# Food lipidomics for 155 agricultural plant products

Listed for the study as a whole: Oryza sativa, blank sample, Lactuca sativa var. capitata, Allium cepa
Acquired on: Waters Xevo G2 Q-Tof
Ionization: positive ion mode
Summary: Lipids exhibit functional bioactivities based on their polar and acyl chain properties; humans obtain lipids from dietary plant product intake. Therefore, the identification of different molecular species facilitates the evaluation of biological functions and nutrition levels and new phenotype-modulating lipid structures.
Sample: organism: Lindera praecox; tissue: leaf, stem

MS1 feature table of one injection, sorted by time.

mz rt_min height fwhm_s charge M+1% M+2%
545.5112 8.91 7.9e2 8 - - -
882.7737 8.91 6.8e2 5 - - -
948.8532 8.91 4.5e2 5 - - -
1020.9078 8.91 3.5e2 6 - - -
881.7392 8.92 1.1e3 5 - - -
946.8445 8.92 1.0e3 9 - - -
1018.9022 8.92 8.9e2 6 - - -
1076.9432 8.92 3.4e2 5 - - -
916.8310 8.92 3.1e2 11 - - -
871.5850 8.94 1.4e3 11 - - -
147.9313 8.94 1.0e3 8 - - -
1001.8616 8.94 6.9e2 6 1 70 -
930.8428 8.94 6.6e2 14 - - -
952.8550 8.94 5.1e2 4 - - -
156.1389 8.94 4.2e2 10 - - -
906.8235 8.94 3.8e2 8 - - -
676.6055 8.94 3.3e2 10 - - -
816.7692 8.94 2.9e2 8 - - -
423.3967 8.95 1.2e3 4 - - -
907.7666 8.95 7.6e2 8 - - -
920.8536 8.95 6.2e2 5 - - -
920.7995 8.95 4.5e2 5 - - -
998.9693 8.95 3.8e2 8 - - -
691.5155 8.95 3.5e2 18 - - -
128.1072 8.95 3.4e2 4 - - -
873.5912 8.95 3.2e2 8 - - -
838.7906 8.97 1.2e3 10 1 47 -
718.6468 8.97 7.4e2 8 1 56 -
678.6255 8.97 5.8e2 6 - - -
537.4469 8.97 4.8e2 15 - - -
1019.8930 8.97 4.2e2 10 - - -
993.8617 8.97 4.2e2 9 - - -
851.8088 8.97 3.8e2 4 - - -
279.1565 8.97 3.6e2 8 - - -
945.8833 8.98 8.9e2 6 1 44 -
815.7486 8.98 6.5e2 5 - - -
183.1496 8.98 6.5e2 18 - - -
169.1309 8.98 6.5e2 11 - - -
931.8526 8.98 5.8e2 9 1 65 -
824.7566 8.98 3.9e2 6 - - -
733.6592 8.99 5.4e2 7 - - -
916.8512 8.99 4.6e2 5 - - -
879.8301 8.99 3.7e2 4 - - -
1028.8822 8.99 3.5e2 5 - - -
952.8363 9.01 1.5e3 5 1 74 -
979.8655 9.01 1.3e3 3 - - -
690.5112 9.01 8.9e2 6 - - -
907.7874 9.01 8.5e2 6 - - -
852.8362 9.01 4.9e2 7 - - -
396.3710 9.01 4.0e2 9 - - -
783.5083 9.01 3.2e2 5 - - -
796.7360 9.01 3.0e2 9 - - -
679.6224 9.01 2.9e2 4 - - -
977.8268 9.02 1.2e3 8 - - -
734.6783 9.02 1.1e3 8 - - -
775.7690 9.02 5.8e2 4 1 38 -
171.1536 9.02 2.9e2 11 - - -
720.6592 9.04 7.0e2 4 1 54 -
832.7809 9.04 4.7e2 5 - - -
1368.2145 9.04 3.9e2 3 - - -
155.1185 9.04 3.7e2 7 - - -
977.8693 9.05 1.6e3 6 - - -
1074.9388 9.05 9.3e2 8 1 49 -
714.4959 9.05 4.5e2 8 - - -
748.6056 9.05 4.1e2 4 - - -
688.4964 9.05 3.7e2 5 - - -
395.3674 9.06 8.7e2 10 - - -
129.1019 9.06 6.5e2 4 - - -
1070.9143 9.06 5.2e2 3 - - -
866.8015 9.06 4.0e2 3 - - -
391.2832 9.06 1.4e3 19 - - -
1022.8901 9.06 7.3e2 5 - - -
170.1319 9.06 6.8e2 12 - - -
1085.9007 9.06 5.8e2 4 - - -
907.5159 9.06 3.4e2 7 - - -
929.8155 9.07 5.3e2 4 - - -
199.1740 9.07 4.4e2 4 - - -
908.7660 9.07 3.6e2 2 - - -
906.8473 9.07 3.5e2 2 - - -
1030.8734 9.08 5.4e2 2 - - -
843.7675 9.08 4.9e2 6 - - -
142.1235 9.08 3.7e2 2 - - -
842.7916 9.08 1.9e3 4 - - -
536.4334 9.08 1.2e3 2 - - -
864.7974 9.08 8.0e2 10 - - -
1083.8851 9.08 7.8e2 5 - - -
862.7626 9.08 5.1e2 2 - - -
756.5572 9.08 4.4e2 4 - - -
998.9358 9.08 3.3e2 2 - - -
854.7833 9.08 3.1e2 7 - - -
1084.9002 9.09 8.8e2 7 - - -
427.3746 9.09 5.7e2 5 - - -
706.6570 9.09 8.2e2 2 - - -
873.5746 9.09 5.6e2 2 - - -
1029.8850 9.10 8.7e2 4 1 84 47
825.7728 9.10 7.6e2 2 - - -
1045.8708 9.10 7.1e2 2 - - -
869.8136 9.10 5.7e2 3 - - -
990.8419 9.10 3.0e2 2 - - -
1029.8993 9.10 9.8e2 3 - - -
940.8537 9.10 3.3e2 3 - - -
843.7983 9.10 1.4e3 4 - - -
409.3836 9.10 9.8e2 8 - - -
1023.9016 9.10 7.4e2 5 - - -
714.6803 9.10 7.1e2 2 1 41 -
1004.8486 9.10 5.1e2 2 - - -
1035.9160 9.10 4.9e2 3 - - -
301.2155 9.10 4.7e2 3 - - -
707.6640 9.10 4.5e2 2 - - -
884.8206 9.10 4.4e2 3 - - -
1172.9464 9.10 2.9e2 2 - - -
1047.9118 9.11 1.2e3 3 1 81 -
868.8178 9.11 9.1e2 4 - - -
872.5767 9.11 7.9e2 9 - - -
870.8088 9.11 5.9e2 4 - - -
1030.9228 9.11 4.2e2 2 - - -
203.1791 9.11 3.7e2 1 - - -
979.8464 9.12 1.4e3 2 - - -
706.6480 9.12 8.1e2 3 - - -
842.8220 9.12 7.0e2 1 - - -
537.4382 9.12 5.9e2 3 - - -
890.8159 9.12 7.7e2 4 1 52 -
891.8109 9.12 4.7e2 2 - - -
1015.8464 9.12 4.5e2 2 - - -
854.7951 9.12 4.0e2 4 - - -
114.0917 9.12 3.4e2 4 - - -
1046.9113 9.13 1.4e3 5 - - -
111.0925 9.13 5.6e2 10 - - -
1045.8573 9.13 4.3e2 3 - - -
151.1233 9.13 3.4e2 5 - - -
714.5122 9.13 4.4e2 2 - - -
928.8366 9.14 1.5e3 5 - - -
1050.9082 9.14 5.9e2 1 - - -
796.7409 9.14 3.4e2 2 - - -
931.8423 9.14 3.3e2 2 - - -
1273.9174 9.14 3.3e2 4 - - -
1083.8986 9.14 7.4e2 3 - - -
149.0255 9.14 5.8e2 8 - - -
139.1184 9.14 4.4e2 3 - - -
1045.8760 9.14 3.9e2 2 - - -
873.5796 9.14 2.9e2 3 - - -
912.8176 9.14 3.4e2 2 - - -
1265.1106 9.14 3.1e2 8 - - -
871.5769 9.15 1.7e3 14 - - -
183.1463 9.15 3.8e2 2 - - -
167.0313 9.15 3.7e2 3 - - -
691.5030 9.15 3.5e2 3 - - -
707.6534 9.15 3.3e2 3 - - -
169.1333 9.15 8.5e2 13 - - -
1033.8676 9.15 8.0e2 2 - - -
843.7855 9.15 4.1e2 1 - - -
536.4297 9.16 1.2e3 3 - - -
829.7646 9.16 6.5e2 6 - - -
128.1073 9.16 5.5e2 6 - - -
171.1497 9.16 3.9e2 3 - - -
880.8112 9.16 3.1e2 1 - - -
869.8241 9.16 5.8e2 4 - - -
891.8436 9.16 3.6e2 5 - - -
828.7823 9.17 1.7e3 6 1 69 -
125.1074 9.17 8.1e2 5 - - -
896.8091 9.17 6.3e2 4 - - -
904.8235 9.17 4.5e2 2 - - -
758.5702 9.17 3.3e2 2 - - -
1046.9227 9.17 5.9e2 2 - - -
979.8633 9.18 1.6e3 6 1 37 -
1263.0687 9.18 4.3e2 7 1 121 -
129.1028 9.18 3.4e2 4 - - -
890.8183 9.18 5.7e2 1 1 88 -
151.1229 9.18 4.5e2 16 - - -
662.6774 9.18 4.5e2 2 - - -
864.7993 9.18 3.4e2 4 - - -
686.6713 9.18 3.0e2 4 - - -
980.8858 9.18 8.0e2 2 1 24 -
830.7794 9.18 6.3e2 3 - - -
681.6384 9.18 5.3e2 8 - - -
1013.7518 9.18 3.7e2 3 - - -
155.1217 9.18 2.9e2 6 - - -
680.6439 9.19 1.0e3 2 - - -
1043.8495 9.19 8.5e2 2 - - -
852.8230 9.19 5.7e2 5 - - -
897.8239 9.19 5.4e2 5 - - -
129.0997 9.20 4.2e2 6 - - -
209.0816 9.20 3.3e2 6 - - -
855.7903 9.21 6.5e2 6 - - -
714.5070 9.21 5.2e2 9 - - -
171.1449 9.21 3.8e2 4 - - -
997.8009 9.22 1.4e3 7 - - -
383.3646 9.22 1.0e3 6 - - -
1020.8565 9.22 8.5e2 4 - - -
749.6171 9.22 6.7e2 5 - - -
1108.9066 9.22 6.4e2 6 - - -
854.8290 9.22 4.1e2 4 - - -
1432.0143 9.22 3.6e2 4 - - -
1062.8929 9.23 1.1e3 5 - - -
996.8700 9.23 9.8e2 3 - - -
848.7622 9.23 8.0e2 3 - - -
1063.8802 9.23 6.3e2 7 - - -
1123.9536 9.23 5.1e2 6 - - -
1071.9009 9.23 4.9e2 7 - - -
183.1481 9.23 4.4e2 5 - - -
690.5237 9.23 3.1e2 5 - - -
1020.8855 9.24 1.8e3 4 - - -
1083.7107 9.24 1.6e3 5 1 61 -
852.8000 9.24 8.1e2 6 - - -
1013.7875 9.24 7.5e2 4 - - -
853.7922 9.24 4.4e2 5 - - -
384.3776 9.24 4.2e2 3 - - -
1077.9489 9.24 3.6e2 4 - - -
1083.7265 9.25 1.8e3 8 1 56 -
1074.9380 9.25 1.5e3 6 1 81 -
1082.7240 9.25 1.1e3 6 - - -
1109.9333 9.25 7.6e2 8 - - -
854.8061 9.25 6.4e2 7 - - -
1037.9170 9.25 5.6e2 6 - - -
976.8320 9.25 5.4e2 5 - - -
1072.8779 9.25 4.2e2 5 - - -
536.4388 9.26 1.0e3 9 - - -
1050.9360 9.26 5.4e2 3 - - -
967.8450 9.26 4.5e2 4 - - -
999.8096 9.26 3.6e2 6 - - -
1021.8742 9.27 1.1e3 8 - - -
691.5070 9.27 3.5e2 3 - - -
892.8306 9.27 3.3e2 4 - - -
1018.8672 9.28 1.6e3 9 - - -
1108.9273 9.28 9.4e2 9 - - -
830.7126 9.28 7.1e2 2 - - -
688.4881 9.28 4.1e2 3 - - -
1085.7277 9.28 2.8e2 9 - - -
610.6490 9.29 1.8e3 7 - - -
1081.7062 9.29 1.2e3 9 - - -
998.8191 9.29 9.9e2 6 - - -
611.6440 9.29 7.5e2 6 - - -
301.2181 9.29 3.6e2 4 - - -
954.8512 9.30 1.5e3 7 1 54 -
955.8474 9.30 9.5e2 8 - - -
920.8638 9.30 9.3e2 6 - - -
170.1289 9.30 8.4e2 12 - - -
738.7792 9.30 3.7e2 5 - - -
740.7156 9.31 9.8e2 9 1 37 -
1048.9096 9.31 9.0e2 6 - - -
829.7119 9.31 7.9e2 5 - - -
872.5850 9.31 7.7e2 5 1 49 -
183.1532 9.31 5.2e2 5 - - -
431.3534 9.32 1.4e3 6 - - -
920.8870 9.32 9.7e2 3 - - -
919.8303 9.32 6.5e2 5 - - -
721.7540 9.32 5.3e2 5 - - -
948.8559 9.32 2.9e2 10 - - -
1046.9292 9.33 9.9e2 5 - - -
149.0193 9.33 9.1e2 6 - - -
749.6170 9.33 8.9e2 2 - - -
921.8752 9.33 7.5e2 5 - - -
706.6557 9.33 5.7e2 6 - - -
833.7318 9.33 4.7e2 5 - - -
883.8293 9.33 4.1e2 6 - - -
908.9181 9.33 3.8e2 3 - - -
975.8229 9.33 3.4e2 4 - - -
990.8808 9.33 2.9e2 7 - - -
1047.8965 9.34 8.5e2 5 - - -
824.7911 9.34 5.6e2 5 - - -
764.7749 9.34 4.2e2 6 - - -
409.3790 9.34 2.8e2 5 - - -
747.5998 9.35 9.6e2 3 - - -
149.0235 9.35 7.2e2 14 - - -
945.8324 9.35 6.3e2 5 - - -
1030.9211 9.35 6.1e2 6 - - -
989.9293 9.35 6.0e2 7 - - -
921.9228 9.35 5.0e2 6 - - -
1105.0031 9.35 4.0e2 4 - - -
1007.8772 9.35 3.9e2 6 - - -
778.7545 9.35 3.3e2 5 - - -
697.4684 9.35 3.2e2 6 - - -
1029.8891 9.36 1.6e3 5 - - -
945.8532 9.36 1.2e3 5 - - -
1020.9052 9.36 7.9e2 4 1 44 -
932.8609 9.36 7.7e2 5 - - -
873.5707 9.36 2.9e2 6 - - -
203.1814 9.36 2.8e2 7 - - -
930.8448 9.38 4.4e2 3 - - -
908.8717 9.38 4.2e2 4 - - -
695.4649 9.38 3.9e2 6 - - -
975.8720 9.38 3.7e2 3 - - -
1016.8819 9.38 3.0e2 4 - - -
391.2863 9.38 1.5e3 14 1 20 -
722.6885 9.38 6.6e2 4 - - -
859.7935 9.38 5.5e2 2 - - -
1046.8703 9.38 3.5e2 5 - - -
735.6644 9.38 3.4e2 3 - - -
155.1194 9.38 2.9e2 6 - - -
736.6952 9.39 1.0e3 6 - - -
546.5103 9.39 8.8e2 6 - - -
690.5136 9.39 5.6e2 5 - - -
423.3927 9.39 4.4e2 5 - - -
824.7617 9.39 3.3e2 5 - - -
946.8743 9.39 1.6e3 7 - - -
1030.8842 9.39 1.4e3 4 1 30 21
874.7853 9.39 5.4e2 2 - - -
947.8500 9.39 4.6e2 5 - - -
720.6724 9.39 3.4e2 8 - - -
893.5290 9.39 2.8e2 4 1 85 -
279.1553 9.39 2.8e2 3 - - -
1372.2795 9.40 1.2e3 4 - - -
871.5869 9.40 1.1e3 5 - - -
872.5749 9.40 1.0e3 7 - - -
825.7847 9.40 3.9e2 2 - - -
167.0359 9.40 3.2e2 11 - - -
861.8052 9.41 4.9e2 2 - - -
563.5376 9.41 4.5e2 3 - - -
884.8117 9.41 3.2e2 6 - - -
947.8956 9.41 6.3e2 6 - - -
562.5411 9.41 5.9e2 4 - - -
846.8145 9.41 4.3e2 3 - - -
785.5187 9.41 3.6e2 3 - - -
723.6820 9.41 3.4e2 3 - - -
931.8722 9.41 3.4e2 3 - - -
205.1936 9.41 3.1e2 2 - - -
820.7925 9.42 1.1e3 1 1 18 -
688.4944 9.42 7.5e2 3 - - -
1044.8816 9.42 4.9e2 2 1 84 -
874.8241 9.42 3.0e2 6 - - -
974.9066 9.43 4.8e2 2 - - -
151.1211 9.43 4.2e2 2 - - -
872.8393 9.43 4.0e2 2 - - -
932.8736 9.43 3.3e2 3 - - -
844.7946 9.43 1.4e3 3 - - -
832.7588 9.43 8.6e2 4 - - -
536.4398 9.43 6.2e2 3 - - -
909.7938 9.43 4.6e2 1 - - -
735.6837 9.43 4.2e2 3 - - -
908.8505 9.43 4.2e2 2 - - -
835.7184 9.43 3.3e2 1 - - -
868.8123 9.43 3.0e2 2 - - -
545.5094 9.43 1.8e3 5 - - -
970.8322 9.43 5.3e2 3 - - -
974.8498 9.44 3.9e2 3 - - -
1018.8558 9.44 3.7e2 4 - - -
688.4647 9.44 4.7e2 2 - - -
575.4991 9.44 4.7e2 3 - - -
1373.2869 9.44 4.6e2 7 - - -
1007.9058 9.44 4.5e2 3 - - -
188.9495 9.45 8.3e2 3 - - -
190.9580 9.45 7.2e2 3 - - -
171.1497 9.45 5.5e2 14 - - -
392.2912 9.45 3.8e2 3 - - -
975.8832 9.45 3.4e2 5 - - -
838.8488 9.45 3.1e2 2 - - -
537.4578 9.45 3.0e2 2 - - -
838.8222 9.45 9.4e2 7 1 57 -
971.8332 9.45 6.3e2 4 - - -
871.5703 9.46 1.7e3 2 - - -
872.8213 9.46 9.3e2 2 - - -
981.8665 9.46 7.8e2 4 - - -
921.6549 9.46 7.0e2 3 1 71 -
972.8961 9.46 5.1e2 3 - - -
169.1388 9.46 4.9e2 3 - - -
919.6450 9.46 4.6e2 2 - - -
845.7854 9.46 1.3e3 2 1 30 -
987.8965 9.46 3.8e2 2 - - -
1007.8782 9.47 7.1e2 7 - - -
970.8363 9.47 5.9e2 3 - - -
139.1179 9.47 5.2e2 2 - - -
147.9362 9.47 4.3e2 2 - - -
1022.9046 9.47 4.1e2 1 - - -
203.1761 9.47 3.5e2 2 - - -
708.6731 9.47 3.0e2 2 - - -
1021.8978 9.47 3.0e2 3 - - -
858.8091 9.47 3.4e2 3 - - -
890.7392 9.47 3.0e2 3 - - -
663.6908 9.47 9.6e2 3 - - -
818.7823 9.47 7.5e2 3 - - -
183.1484 9.47 5.7e2 2 - - -
962.8454 9.47 4.9e2 6 - - -
301.2172 9.47 3.7e2 5 - - -
972.8464 9.47 2.9e2 2 - - -
930.8478 9.48 9.5e2 5 1 82 -
169.1320 9.48 8.0e2 2 - - -
338.3429 9.48 5.2e2 2 - - -
833.7871 9.48 5.1e2 2 - - -
980.8678 9.48 1.3e3 5 - - -
891.7640 9.48 6.0e2 2 - - -
1103.9830 9.48 4.3e2 5 - - -
1034.8666 9.48 3.1e2 3 - - -
982.8872 9.48 3.1e2 5 - - -
838.7686 9.48 2.8e2 1 - - -
545.5142 9.49 8.9e2 1 - - -
536.4392 9.49 7.7e2 3 - - -
871.7921 9.49 6.9e2 2 - - -
170.1199 9.49 5.7e2 3 - - -
980.8499 9.49 1.1e3 3 - - -
971.8448 9.49 5.3e2 5 - - -
529.4638 9.49 3.9e2 3 - - -
1019.8432 9.49 3.7e2 2 - - -
427.3832 9.49 3.4e2 3 - - -
982.8662 9.49 3.1e2 4 - - -
1046.9090 9.49 3.1e2 4 - - -
810.7509 9.49 2.8e2 4 - - -
1032.8635 9.50 5.1e2 3 - - -
1372.2365 9.50 3.4e2 3 - - -
690.5215 9.50 3.0e2 3 - - -
111.0915 9.51 5.4e2 9 - - -
